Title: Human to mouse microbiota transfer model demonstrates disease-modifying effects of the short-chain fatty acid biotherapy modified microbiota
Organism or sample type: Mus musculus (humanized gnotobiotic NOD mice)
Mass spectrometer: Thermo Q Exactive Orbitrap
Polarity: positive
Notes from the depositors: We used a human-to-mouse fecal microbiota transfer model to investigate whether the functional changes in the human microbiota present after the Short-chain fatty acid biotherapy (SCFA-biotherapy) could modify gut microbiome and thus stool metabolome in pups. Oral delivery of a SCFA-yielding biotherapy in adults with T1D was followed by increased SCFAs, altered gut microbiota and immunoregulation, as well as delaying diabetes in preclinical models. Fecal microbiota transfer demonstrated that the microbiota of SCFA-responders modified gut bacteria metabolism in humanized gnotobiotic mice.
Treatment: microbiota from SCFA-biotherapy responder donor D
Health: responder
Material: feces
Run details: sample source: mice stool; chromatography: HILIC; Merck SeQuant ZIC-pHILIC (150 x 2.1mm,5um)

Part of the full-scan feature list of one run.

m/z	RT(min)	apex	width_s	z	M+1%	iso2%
398.1921	20.36	3.7e6	17	1	21	-
239.1587	20.36	2.1e6	19	-	-	-
286.1766	20.36	1.3e6	22	-	-	-
309.2031	20.36	1.2e6	42	-	-	-
256.1657	20.38	2.0e6	32	-	-	-
326.1708	20.39	1.2e6	17	-	-	-
355.2344	20.41	3.1e6	17	1	18	-
367.1861	20.41	1.2e6	18	-	-	-
391.2347	20.42	4.1e6	20	-	-	-
419.2292	20.42	1.2e6	16	-	-	-
302.2442	20.44	1.6e6	15	1	22	-
240.1439	20.44	1.2e6	30	-	-	-
312.1917	20.45	4.5e6	23	1	17	-
384.2119	20.47	2.2e6	33	-	-	-
242.1506	20.47	1.5e6	20	-	-	-
296.1612	20.48	2.7e6	18	1	19	-
445.2414	20.48	2.4e6	15	1	27	-
316.1997	20.48	1.8e6	12	-	-	-
343.1868	20.50	2.4e6	17	1	23	-
356.1822	20.52	5.1e6	23	-	-	-
421.2448	20.52	2.9e6	14	1	19	-
340.1879	20.52	2.4e6	35	-	-	-
402.2349	20.52	1.1e6	22	-	-	-
347.2059	20.52	1.1e6	23	2	41	-
163.1082	20.53	3.4e6	21	-	-	-
254.1597	20.53	2.1e6	19	-	-	-
576.2557	20.53	1.7e6	15	-	-	-
366.2018	20.53	1.3e6	25	-	-	-
333.1770	20.53	1.2e6	12	-	-	-
276.1713	20.53	1.1e6	36	-	-	-
357.2500	20.56	3.2e6	16	1	24	-
217.1553	20.56	2.7e6	14	-	-	-
104.1196	20.56	1.7e6	9	-	-	-
322.6794	20.56	1.1e6	13	2	62	-
327.1917	20.58	3.5e6	18	-	-	-
437.2039	20.58	2.6e6	13	-	-	-
153.1026	20.59	2.8e6	26	-	-	-
179.1290	20.59	2.4e6	15	2	19	-
451.2560	20.63	2.3e6	12	1	28	-
412.2080	20.63	1.2e6	35	1	34	-
407.2293	20.64	3.7e6	15	-	-	-
274.1398	20.64	2.6e6	25	1	19	-
272.1729	20.64	1.2e6	14	-	-	-
368.2381	20.66	2.4e6	15	-	-	-
104.1005	20.66	1.3e6	22	-	-	-
128.9537	20.66	1.3e6	119	-	-	-
379.2341	20.66	1.3e6	22	-	-	-
293.1604	20.66	1.1e6	9	-	-	-
359.1636	20.67	1.2e6	19	-	-	-
345.1654	20.69	1.5e6	20	-	-	-
359.2011	20.70	2.6e6	28	-	-	-
316.1864	20.70	2.3e6	17	-	-	-
104.0962	20.70	1.8e6	8	-	-	-
281.1503	20.70	1.7e6	19	1	31	-
369.2140	20.70	1.6e6	12	-	-	-
251.1396	20.70	1.3e6	19	-	-	-
149.1077	20.70	1.2e6	43	-	-	-
331.1657	20.72	4.8e6	22	1	26	-
324.1920	20.72	2.2e6	66	-	-	-
104.1145	20.72	1.6e6	15	-	-	-
322.1764	20.72	1.5e6	42	1	32	-
270.1932	20.77	2.6e6	113	-	-	-
481.2147	20.77	1.3e6	15	-	-	-
416.2046	20.78	2.9e6	38	1	23	-
258.1560	20.78	2.8e6	19	-	-	-
233.1502	20.78	1.2e6	20	-	-	-
316.1617	20.80	2.6e6	21	-	-	-
409.2451	20.80	1.1e6	21	-	-	-
130.0866	20.81	2.5e6	21	-	-	-
117.1024	20.81	2.4e6	20	-	-	-
411.2359	20.81	2.1e6	14	1	24	-
115.0948	20.81	1.8e6	16	-	-	-
250.1556	20.81	1.6e6	22	1	28	-
243.1706	20.81	1.5e6	22	-	-	-
147.1131	20.83	3.6e6	22	-	-	-
292.1660	20.85	4.8e6	20	1	29	-
265.1764	20.85	2.7e6	22	-	-	-
261.1448	20.85	1.1e6	23	-	-	-
120.1021	20.86	2.4e6	22	-	-	-
371.1817	20.86	1.6e6	52	-	-	-
413.2515	20.88	2.9e6	15	-	-	-
431.2626	20.88	2.1e6	9	1	23	-
123.0919	20.89	3.1e6	47	-	-	-
287.6695	20.89	2.7e6	19	-	-	-
352.1870	20.89	2.4e6	24	-	-	-
272.1972	20.89	1.9e6	30	-	-	-
100.0758	20.89	1.5e6	26	-	-	-
347.1827	20.91	3.8e6	20	-	-	-
289.1659	20.91	1.3e6	23	-	-	-
183.1134	20.92	4.6e6	25	1	9	-
283.1656	20.92	3.2e6	29	-	-	-
370.1975	20.92	2.6e6	33	-	-	-
355.2344	20.92	2.1e6	11	-	-	-
255.6559	20.92	1.5e6	15	-	-	-
272.1608	20.92	1.1e6	21	-	-	-
150.1128	20.92	1.1e6	24	-	-	-
280.1660	20.94	3.6e6	18	-	-	-
270.1444	20.94	2.3e6	15	-	-	-
527.2356	20.94	1.5e6	10	1	44	-
317.1709	20.96	5.2e6	37	-	-	-
